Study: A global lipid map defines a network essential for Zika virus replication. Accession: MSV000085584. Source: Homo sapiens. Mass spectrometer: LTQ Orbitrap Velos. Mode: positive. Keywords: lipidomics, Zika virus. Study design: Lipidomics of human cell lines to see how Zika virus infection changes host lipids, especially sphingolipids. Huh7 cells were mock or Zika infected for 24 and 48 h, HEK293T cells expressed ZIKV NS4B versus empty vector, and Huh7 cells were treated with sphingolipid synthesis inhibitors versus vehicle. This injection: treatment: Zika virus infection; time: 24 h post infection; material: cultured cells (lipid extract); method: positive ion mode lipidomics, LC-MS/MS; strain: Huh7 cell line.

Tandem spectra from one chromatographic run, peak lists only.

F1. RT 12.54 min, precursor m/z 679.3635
peaks:
  594.291: 413
  595.086: 278
  597.156: 249
  597.930: 138
  614.118: 182
  619.192: 129
  621.279: 339
  625.315: 191
  661.507: 351
  662.586: 1000

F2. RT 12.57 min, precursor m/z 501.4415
peaks:
  128.953: 1000
  157.091: 443
  164.929: 514
  262.254: 676
  267.795: 447
  302.325: 460
  343.129: 752
  429.286: 558
  475.150: 542
  485.216: 404

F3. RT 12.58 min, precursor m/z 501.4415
peaks:
  343.236: 754
  357.263: 605
  381.287: 367
  416.050: 534
  419.135: 1000
  441.111: 399
  443.152: 695
  445.337: 544
  483.372: 569
  484.262: 988

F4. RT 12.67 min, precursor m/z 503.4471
peaks:
  418.042: 194
  419.126: 198
  421.009: 328
  444.413: 258
  445.150: 259
  445.882: 159
  459.206: 190
  485.278: 448
  486.353: 1000
  494.773: 546

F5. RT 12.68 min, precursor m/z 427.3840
peaks:
  192.213: 116
  217.219: 116
  218.216: 123
  230.235: 138
  231.225: 139
  232.245: 140
  258.255: 134
  286.282: 130
  408.405: 428
  409.411: 1000

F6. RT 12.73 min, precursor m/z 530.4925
peaks:
  372.248: 443
  445.054: 764
  445.934: 667
  449.128: 639
  458.654: 394
  467.899: 458
  471.116: 489
  472.434: 584
  512.300: 1000
  513.519: 900

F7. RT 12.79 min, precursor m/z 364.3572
peaks:
  100.074: 910
  196.122: 180
  224.279: 121
  238.177: 126
  247.294: 353
  265.184: 229
  280.203: 144
  282.200: 1000
  294.226: 121
  308.255: 144

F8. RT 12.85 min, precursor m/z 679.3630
peaks:
  184.192: 101
  594.100: 272
  595.262: 101
  596.832: 97
  597.723: 124
  619.143: 70
  621.279: 215
  635.167: 90
  661.574: 273
  662.520: 1000

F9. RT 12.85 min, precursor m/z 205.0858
peaks:
  149.134: 282
  162.128: 426
  164.921: 1000
  178.960: 830
  205.088: 978

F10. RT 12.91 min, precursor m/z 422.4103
peaks:
  309.923: 207
  337.035: 398
  341.058: 339
  362.282: 222
  363.214: 274
  365.041: 326
  367.333: 1000
  383.117: 163
  404.180: 314
  405.113: 955

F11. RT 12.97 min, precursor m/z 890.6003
peaks:
  109.076: 172
  255.096: 129
  487.223: 513
  488.224: 185
  505.226: 344
  506.232: 190
  509.202: 1000
  527.210: 577
  528.214: 197
  549.972: 130

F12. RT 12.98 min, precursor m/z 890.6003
peaks:
  485.319: 65
  487.237: 686
  488.280: 474
  489.274: 80
  506.305: 96
  509.301: 1000
  510.301: 951
  511.299: 164
  831.883: 114
  873.453: 197

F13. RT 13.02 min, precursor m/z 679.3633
peaks:
  184.096: 889
  594.242: 336
  595.214: 193
  597.218: 297
  598.291: 154
  619.244: 308
  635.153: 204
  660.892: 177
  661.580: 401
  662.565: 1000

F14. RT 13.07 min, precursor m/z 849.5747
peaks:
  179.107: 39
  184.073: 31
  188.074: 22
  219.174: 1000
  252.061: 97
  282.159: 20
  294.108: 24
  308.124: 417
  336.191: 216
  364.186: 172

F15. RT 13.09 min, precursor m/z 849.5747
peaks:
  219.219: 421
  308.177: 319
  364.145: 1000
  470.081: 584
  526.104: 370
  580.760: 163
  581.863: 659
  582.466: 943
  744.550: 188
  800.606: 163

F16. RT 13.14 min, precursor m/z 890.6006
peaks:
  485.291: 143
  487.347: 410
  488.300: 189
  505.208: 777
  507.334: 1000
  509.264: 367
  510.264: 356
  511.284: 423
  512.322: 292
  873.733: 291

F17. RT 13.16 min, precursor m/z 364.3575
peaks:
  100.113: 988
  182.204: 122
  196.121: 142
  210.184: 130
  224.243: 119
  238.281: 139
  247.229: 325
  280.243: 187
  282.291: 1000
  294.332: 159

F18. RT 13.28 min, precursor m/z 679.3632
peaks:
  184.099: 631
  185.108: 126
  593.963: 131
  594.971: 259
  597.020: 197
  598.118: 125
  618.810: 162
  635.040: 149
  661.501: 310
  662.491: 1000

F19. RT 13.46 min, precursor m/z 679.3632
peaks:
  184.085: 244
  270.859: 212
  291.256: 120
  594.114: 270
  597.173: 346
  619.027: 255
  621.414: 229
  622.210: 112
  661.539: 109
  662.462: 1000

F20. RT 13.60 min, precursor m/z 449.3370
peaks:
  290.218: 350
  367.044: 199
  389.148: 160
  390.191: 182
  391.259: 359
  392.170: 169
  393.271: 330
  405.021: 215
  431.341: 1000
  432.311: 184

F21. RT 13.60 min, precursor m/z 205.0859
peaks:
  134.149: 170
  135.117: 213
  162.128: 401
  164.920: 1000
  168.790: 186
  178.960: 605
  187.114: 172
  205.087: 888

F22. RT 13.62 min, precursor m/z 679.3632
peaks:
  128.954: 113
  133.085: 86
  184.073: 1000
  185.076: 124
  186.038: 70
  191.861: 77
  192.857: 59
  233.285: 62
  462.368: 57

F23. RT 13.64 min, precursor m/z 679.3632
peaks:
  184.101: 534
  594.261: 209
  595.185: 214
  597.206: 452
  621.393: 668
  635.232: 180
  636.610: 267
  661.530: 428
  662.521: 1000
  670.544: 176

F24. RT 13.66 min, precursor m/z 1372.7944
peaks:
  292.123: 65
  366.129: 73
  536.600: 206
  698.623: 166
  1063.728: 71
  1151.725: 253
  1287.752: 68
  1290.812: 98
  1312.448: 76
  1354.821: 1000

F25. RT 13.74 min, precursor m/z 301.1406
peaks:
  206.102: 189
  219.078: 197
  240.274: 1000
  241.091: 399
  245.257: 341
  255.299: 260
  258.924: 215
  282.347: 166
  283.278: 693
  284.315: 258

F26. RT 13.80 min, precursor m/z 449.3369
peaks:
  141.176: 141
  290.355: 164
  291.297: 318
  365.051: 171
  367.122: 363
  390.405: 377
  431.451: 1000
  432.219: 162
  433.202: 163
  440.384: 135

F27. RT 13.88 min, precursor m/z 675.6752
peaks:
  100.106: 16
  128.954: 43
  143.179: 17
  184.073: 1000
  185.077: 249
  186.078: 113
  195.003: 83
  227.976: 17
  338.979: 17
  373.872: 17

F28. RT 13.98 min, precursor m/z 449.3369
peaks:
  129.004: 248
  290.212: 220
  364.857: 253
  367.680: 216
  388.986: 344
  390.075: 297
  391.045: 478
  393.179: 230
  413.410: 210
  431.347: 1000

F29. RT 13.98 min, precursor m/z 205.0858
peaks:
  91.925: 156
  101.862: 190
  128.954: 253
  148.154: 162
  157.076: 199
  164.921: 1000
  178.959: 477
  205.087: 901

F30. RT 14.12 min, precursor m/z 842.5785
peaks:
  463.460: 214
  464.123: 225
  485.242: 1000
  486.326: 357
  564.536: 227
  657.502: 668
  783.536: 298
  799.490: 203
  816.427: 320
  824.782: 400

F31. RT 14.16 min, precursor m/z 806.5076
peaks:
  219.139: 11
  241.122: 94
  370.136: 562
  588.323: 1000
  589.242: 10
  806.517: 767

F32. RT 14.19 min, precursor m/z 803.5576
peaks:
  203.137: 63
  204.155: 53
  219.215: 1000
  220.198: 740
  221.179: 208
  561.380: 24
  729.683: 48
  730.521: 84
  785.149: 85
  786.441: 480

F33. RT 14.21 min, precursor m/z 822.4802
peaks:
  329.983: 16
  386.206: 59
  483.212: 12
  518.334: 15
  548.328: 78
  604.249: 633
  737.059: 19
  763.464: 40
  766.398: 1000
  767.165: 13

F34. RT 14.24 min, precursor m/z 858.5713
peaks:
  422.111: 321
  622.276: 202
  640.260: 1000
  673.532: 583
  738.529: 188
  771.550: 222
  773.376: 229
  778.486: 337
  840.649: 484
  841.442: 235

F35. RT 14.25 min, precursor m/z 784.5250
peaks:
  128.953: 69
  184.073: 1000
  219.174: 110
  309.277: 104
  322.716: 57
  513.330: 59
  515.390: 65
  599.503: 83
  612.398: 65
  671.821: 64

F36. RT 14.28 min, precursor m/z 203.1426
peaks:
  101.139: 62
  143.155: 1000
  145.134: 206
  147.093: 142
  150.035: 46
  161.120: 956
  162.061: 189
  175.082: 971
  188.088: 80

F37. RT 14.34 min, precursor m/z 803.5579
peaks:
  184.072: 19
  219.174: 1000
  220.178: 800
  221.181: 156
  249.298: 11
  599.073: 10
  616.299: 17
  623.229: 11
  716.435: 19

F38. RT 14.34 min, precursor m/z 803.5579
peaks:
  203.142: 60
  204.133: 45
  219.170: 1000
  220.164: 724
  221.182: 195
  561.415: 27
  729.417: 40
  730.398: 111
  785.303: 73
  786.426: 484

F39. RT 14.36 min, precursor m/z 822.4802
peaks:
  386.210: 91
  518.326: 18
  548.318: 28
  604.300: 1000
  637.570: 24
  735.473: 17
  763.423: 53
  766.418: 436
  794.536: 22
  804.383: 42

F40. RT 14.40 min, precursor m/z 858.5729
peaks:
  497.182: 204
  673.571: 1000
  771.567: 178
  773.504: 158
  774.928: 145
  776.129: 175
  778.622: 137
  798.550: 190
  840.883: 215
  841.706: 104

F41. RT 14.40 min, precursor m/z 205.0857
peaks:
  162.128: 722
  164.921: 1000
  178.960: 514
  205.087: 919

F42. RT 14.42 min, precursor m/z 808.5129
peaks:
  152.007: 109
  184.073: 42
  219.174: 62
  241.156: 54
  370.174: 236
  371.177: 194
  588.339: 66
  589.344: 208
  590.345: 82
  808.514: 1000

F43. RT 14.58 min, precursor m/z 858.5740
peaks:
  361.223: 208
  498.448: 121
  505.319: 221
  507.336: 129
  516.688: 143
  673.632: 1000
  771.464: 121
  773.148: 162
  774.392: 153
  840.586: 397

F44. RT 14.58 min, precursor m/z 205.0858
peaks:
  140.105: 229
  141.861: 222
  162.128: 745
  164.921: 980
  167.795: 221
  178.960: 336
  205.089: 1000

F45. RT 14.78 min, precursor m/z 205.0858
peaks:
  149.133: 239
  162.129: 326
  164.920: 815
  166.995: 266
  171.166: 240
  178.960: 343
  205.088: 1000

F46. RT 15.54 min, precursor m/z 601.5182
peaks:
  245.180: 112
  247.270: 98
  263.210: 266
  265.233: 522
  314.255: 103
  319.253: 371
  321.250: 147
  339.273: 204
  527.486: 129
  601.523: 1000

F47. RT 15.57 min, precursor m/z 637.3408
peaks:
  281.145: 28
  311.147: 51
  337.193: 40
  353.189: 52
  367.210: 112
  375.117: 430
  385.236: 43
  417.143: 39
  431.162: 1000
  581.304: 31

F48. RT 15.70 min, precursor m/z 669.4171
peaks:
  308.241: 1000
  309.207: 687
  361.365: 240
  362.383: 401
  570.513: 20
  571.534: 56
  611.449: 245
  613.432: 30
  651.439: 272
  652.168: 27

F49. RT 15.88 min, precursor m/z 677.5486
peaks:
  125.000: 12
  184.073: 1000
  185.077: 286
  186.078: 123

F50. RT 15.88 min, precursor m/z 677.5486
peaks:
  184.088: 1000
  185.068: 266
  186.042: 175
  659.574: 113

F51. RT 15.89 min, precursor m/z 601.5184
peaks:
  163.122: 123
  189.089: 113
  239.178: 252
  271.208: 170
  289.204: 230
  313.254: 256
  339.293: 439
  345.270: 879
  527.515: 147
  601.525: 1000

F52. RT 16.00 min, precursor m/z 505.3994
peaks:
  341.292: 217
  342.178: 256
  363.268: 307
  423.122: 301
  445.165: 371
  447.258: 243
  462.265: 310
  487.408: 924
  488.378: 462
  496.978: 1000

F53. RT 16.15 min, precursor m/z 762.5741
peaks:
  184.073: 1000
  337.273: 75
  351.367: 68
  450.298: 104
  476.314: 98
  546.296: 65
  575.519: 80
  577.508: 443
  621.488: 119
  734.991: 82

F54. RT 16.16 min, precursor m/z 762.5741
peaks:
  184.090: 18
  575.570: 84
  576.565: 112
  577.560: 630
  621.549: 222
  703.702: 41
  704.667: 1000
  718.915: 18
  719.644: 28
  733.093: 54

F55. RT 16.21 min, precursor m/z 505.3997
peaks:
  219.158: 137
  239.008: 110
  361.171: 157
  447.279: 524
  449.206: 223
  471.003: 137
  473.379: 125
  487.491: 1000
  488.438: 700
  496.945: 488

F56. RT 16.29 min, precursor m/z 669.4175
peaks:
  120.966: 321
  146.982: 179
  499.240: 1000
  500.242: 230
  549.488: 662
  550.491: 171
  555.303: 998
  556.303: 302
  571.469: 512
  611.361: 267

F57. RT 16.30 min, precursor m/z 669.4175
peaks:
  308.202: 21
  522.523: 22
  543.665: 51
  544.436: 241
  545.488: 161
  549.544: 198
  571.439: 1000
  611.308: 613
  626.579: 18
  651.615: 57

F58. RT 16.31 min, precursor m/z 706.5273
peaks:
  124.999: 16
  184.073: 1000
  185.077: 265
  186.078: 120

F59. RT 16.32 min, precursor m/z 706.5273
peaks:
  184.011: 1000
  184.998: 279
  186.096: 107
  322.143: 37
  385.167: 18
  565.481: 27

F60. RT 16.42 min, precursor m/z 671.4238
peaks:
  530.527: 110
  536.425: 110
  572.545: 464
  573.604: 619
  611.413: 134
  612.412: 914
  613.479: 1000
  653.631: 332
  654.459: 86
  662.807: 119

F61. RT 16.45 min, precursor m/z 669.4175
peaks:
  240.182: 49
  414.654: 44
  545.551: 193
  549.656: 349
  566.472: 111
  571.600: 1000
  608.298: 97
  611.478: 887
  633.701: 64
  650.693: 46

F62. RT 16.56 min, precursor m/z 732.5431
peaks:
  184.083: 1000
  185.064: 307
  186.064: 109

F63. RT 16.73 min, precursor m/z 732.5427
peaks:
  184.020: 1000
  185.041: 271
  186.038: 102

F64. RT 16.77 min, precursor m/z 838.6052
peaks:
  512.506: 15
  513.556: 19
  651.489: 115
  652.576: 118
  653.528: 1000
  697.576: 48
  753.466: 550
  779.740: 14
  780.569: 76
  795.143: 20

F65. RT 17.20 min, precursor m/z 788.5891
peaks:
  184.109: 14
  603.553: 1000
  647.510: 633
  730.534: 427

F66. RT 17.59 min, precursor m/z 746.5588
peaks:
  184.011: 1000
  185.003: 276
  186.066: 107
  622.536: 56
  688.508: 22

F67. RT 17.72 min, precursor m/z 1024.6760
peaks:
  264.278: 168
  502.546: 75
  520.589: 818
  538.535: 100
  682.762: 130
  700.693: 57
  844.643: 352
  862.613: 430
  965.671: 55
  1006.846: 1000

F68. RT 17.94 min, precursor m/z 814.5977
peaks:
  627.559: 104
  628.661: 180
  629.539: 1000
  673.506: 149
  756.521: 58

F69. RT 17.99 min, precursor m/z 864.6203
peaks:
  500.382: 35
  540.592: 38
  582.340: 28
  679.604: 1000
  723.588: 37
  779.675: 149
  804.562: 121
  805.726: 38
  806.619: 495
  846.588: 34

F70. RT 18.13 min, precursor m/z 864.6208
peaks:
  520.606: 23
  521.638: 40
  522.666: 70
  538.712: 14
  540.735: 35
  679.577: 365
  684.616: 17
  702.624: 20
  806.626: 1000
  846.640: 382

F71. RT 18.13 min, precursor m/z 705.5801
peaks:
  184.073: 1000
  185.077: 276
  186.078: 109

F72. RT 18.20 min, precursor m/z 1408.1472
peaks:
  703.574: 835
  704.609: 411
  705.586: 305
  706.526: 760
  717.547: 36
  720.622: 75
  886.610: 140
  887.654: 287
  888.674: 293
  889.618: 1000

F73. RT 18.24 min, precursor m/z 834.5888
peaks:
  184.011: 1000
  185.021: 256
  186.022: 103
  208.031: 30
  627.589: 24
  649.508: 123
  747.459: 46

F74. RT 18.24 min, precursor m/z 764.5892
peaks:
  184.061: 73
  577.520: 15
  578.523: 16
  579.535: 121
  623.500: 1000
  706.531: 196
  734.223: 17

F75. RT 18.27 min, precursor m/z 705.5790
peaks:
  125.000: 15
  184.073: 1000
  185.077: 272
  186.077: 113

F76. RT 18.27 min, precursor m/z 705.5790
peaks:
  184.054: 1000
  185.052: 353
  186.061: 136
  687.657: 150

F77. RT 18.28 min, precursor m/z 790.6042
peaks:
  603.570: 12
  604.515: 29
  605.514: 135
  649.496: 616
  732.514: 1000

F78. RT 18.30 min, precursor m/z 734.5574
peaks:
  184.070: 1000
  185.070: 295
  186.054: 101

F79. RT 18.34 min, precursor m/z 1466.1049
peaks:
  732.539: 627
  733.561: 1000
  734.526: 479
  746.557: 80
  747.551: 140
  748.573: 67
  915.691: 27
  916.647: 58
  917.532: 37
  1407.135: 58

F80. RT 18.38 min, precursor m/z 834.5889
peaks:
  183.985: 1000
  185.054: 219
  186.003: 88
  207.923: 33
  578.334: 16
  627.566: 42
  649.558: 135
  736.545: 16
  747.536: 39
  774.448: 23

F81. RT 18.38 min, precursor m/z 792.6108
peaks:
  146.982: 304
  184.073: 1000
  185.076: 49
  476.312: 57
  549.485: 104
  571.466: 64
  587.501: 101
  609.484: 193
  733.474: 44
  770.494: 44

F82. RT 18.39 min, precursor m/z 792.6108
peaks:
  184.059: 33
  609.534: 42
  623.640: 25
  650.637: 17
  651.618: 105
  732.665: 22
  733.595: 345
  734.600: 1000
  754.575: 70
  755.605: 30

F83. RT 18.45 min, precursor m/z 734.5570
peaks:
  184.090: 1000
  185.088: 234
  186.072: 103

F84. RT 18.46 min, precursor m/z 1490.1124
peaks:
  732.507: 940
  746.540: 141
  756.681: 11
  758.533: 1000
  772.574: 134
  817.748: 10
  915.519: 52
  941.553: 63
  1123.428: 13
  1430.983: 52

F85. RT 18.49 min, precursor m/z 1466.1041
peaks:
  732.567: 605
  733.571: 1000
  734.560: 549
  746.602: 87
  747.567: 137
  748.598: 86
  915.648: 43
  916.632: 43
  917.581: 45
  1407.131: 64

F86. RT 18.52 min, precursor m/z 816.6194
peaks:
  476.320: 25
  560.310: 16
  629.642: 97
  630.645: 197
  631.537: 864
  633.486: 22
  675.496: 354
  676.297: 17
  756.794: 95
  758.545: 1000

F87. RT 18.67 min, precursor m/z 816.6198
peaks:
  355.428: 13
  476.395: 26
  478.375: 63
  629.568: 130
  630.622: 218
  631.610: 1000
  632.286: 14
  675.563: 366
  756.653: 38
  758.592: 961

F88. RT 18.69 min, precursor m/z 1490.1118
peaks:
  732.592: 879
  746.637: 134
  758.600: 1000
  772.632: 146
  817.695: 12
  915.637: 55
  941.832: 47
  1431.223: 57

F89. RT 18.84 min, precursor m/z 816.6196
peaks:
  629.705: 25
  630.633: 37
  631.613: 197
  675.552: 1000
  758.584: 599
  759.299: 15

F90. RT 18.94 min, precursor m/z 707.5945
peaks:
  125.000: 18
  184.073: 1000
  185.077: 251
  186.078: 101

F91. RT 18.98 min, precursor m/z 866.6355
peaks:
  540.532: 44
  541.592: 110
  542.591: 146
  584.201: 16
  681.673: 248
  725.552: 568
  781.516: 18
  806.812: 27
  808.650: 1000
  848.882: 32

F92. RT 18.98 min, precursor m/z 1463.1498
peaks:
  687.737: 11
  705.622: 544
  719.659: 28
  758.613: 1000
  772.667: 81
  861.821: 21
  882.754: 15
  888.782: 22
  941.659: 901
  1404.319: 25

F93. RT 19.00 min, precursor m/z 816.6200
peaks:
  184.053: 10
  629.773: 24
  631.023: 69
  631.686: 275
  675.502: 513
  758.497: 1000
  759.710: 27
  764.221: 21
  787.027: 19

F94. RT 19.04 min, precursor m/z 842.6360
peaks:
  184.063: 26
  655.726: 52
  656.623: 158
  657.670: 517
  659.617: 31
  701.627: 229
  782.697: 26
  783.476: 72
  784.741: 1000
  823.631: 26

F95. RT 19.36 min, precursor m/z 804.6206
peaks:
  605.623: 17
  619.562: 16
  663.624: 116
  745.647: 48
  746.587: 1000
  761.429: 154

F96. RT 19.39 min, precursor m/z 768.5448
peaks:
  146.982: 1000
  184.073: 85
  339.289: 53
  340.292: 80
  341.295: 46
  563.503: 490
  585.485: 662
  627.525: 167
  709.478: 195
  768.551: 74

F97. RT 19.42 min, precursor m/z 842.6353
peaks:
  656.625: 17
  657.686: 149
  701.543: 1000
  783.689: 13
  784.606: 226

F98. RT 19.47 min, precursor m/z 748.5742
peaks:
  184.031: 1000
  185.026: 249
  186.032: 103
  364.272: 30
  385.297: 15
  624.598: 72

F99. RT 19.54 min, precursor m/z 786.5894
peaks:
  184.009: 1000
  185.005: 223
  186.018: 54
  504.193: 12
  743.462: 14

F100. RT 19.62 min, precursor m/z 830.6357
peaks:
  643.619: 27
  644.762: 31
  645.567: 127
  647.488: 145
  689.546: 87
  743.463: 54
  770.831: 102
  771.513: 1000
  772.587: 453
  787.422: 164
